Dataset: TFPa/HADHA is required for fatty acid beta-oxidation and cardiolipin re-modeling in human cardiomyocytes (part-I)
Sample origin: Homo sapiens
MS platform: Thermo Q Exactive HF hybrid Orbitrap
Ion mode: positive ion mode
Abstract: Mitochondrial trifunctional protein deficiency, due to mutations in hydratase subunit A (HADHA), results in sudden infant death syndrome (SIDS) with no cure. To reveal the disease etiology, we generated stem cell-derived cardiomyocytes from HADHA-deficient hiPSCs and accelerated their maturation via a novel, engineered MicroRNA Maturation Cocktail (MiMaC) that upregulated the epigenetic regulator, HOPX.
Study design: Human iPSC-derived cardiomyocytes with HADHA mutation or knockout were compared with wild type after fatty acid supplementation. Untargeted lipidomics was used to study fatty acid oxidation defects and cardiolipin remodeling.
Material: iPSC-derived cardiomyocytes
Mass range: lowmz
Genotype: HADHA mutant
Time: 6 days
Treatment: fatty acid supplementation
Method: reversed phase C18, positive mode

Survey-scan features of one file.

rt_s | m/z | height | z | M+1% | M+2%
696 | 313.2887 | 1.3e6 | - | - | -
696 | 273.2575 | 1.2e6 | 1 | 15 | -
696 | 378.1759 | 9.8e5 | - | - | -
696 | 181.4266 | 8.6e5 | - | - | -
696 | 745.6262 | 7.8e5 | 1 | 62 | -
696 | 261.2575 | 6.6e5 | - | - | -
696 | 241.1948 | 6.2e5 | - | - | -
696 | 193.1951 | 5.9e5 | - | - | -
696 | 129.0697 | 2.5e5 | - | - | -
696 | 249.2577 | 2.5e5 | - | - | -
696 | 125.7355 | 1.6e5 | - | - | -
696 | 219.2106 | 1.9e6 | 1 | 14 | -
696 | 233.2263 | 1.5e6 | - | - | -
696 | 217.1949 | 1.4e6 | - | - | -
696 | 247.2419 | 1.1e6 | - | - | -
696 | 205.1951 | 1.1e6 | - | - | -
696 | 133.1011 | 1.1e6 | - | - | -
696 | 163.1480 | 9.7e5 | - | - | -
696 | 304.2127 | 8.7e5 | - | - | -
696 | 725.6240 | 7.9e5 | - | - | -
696 | 271.2419 | 6.5e5 | - | - | -
696 | 737.6937 | 6.1e5 | 1 | 70 | -
696 | 892.8601 | 3.1e5 | - | - | -
696 | 190.1670 | 2.8e5 | - | - | -
696 | 186.0630 | 2.8e5 | - | - | -
696 | 207.2107 | 2.2e5 | - | - | -
696 | 205.0798 | 2.1e5 | - | - | -
696 | 173.1326 | 2.1e5 | - | - | -
696 | 145.1011 | 4.8e5 | - | - | -
697 | 794.7738 | 7.7e5 | 1 | 55 | -
697 | 285.2574 | 1.4e6 | - | - | -
697 | 369.3949 | 1.2e6 | - | - | -
697 | 890.8526 | 1.2e6 | - | - | -
697 | 808.7897 | 5.1e5 | - | - | -
697 | 176.1514 | 4.5e5 | - | - | -
697 | 314.2918 | 4.2e5 | - | - | -
697 | 935.9176 | 4.0e5 | - | - | -
698 | 369.3872 | 1.5e6 | - | - | -
698 | 565.5549 | 1.2e6 | 1 | 47 | -
698 | 591.5711 | 1.0e6 | 1 | 51 | -
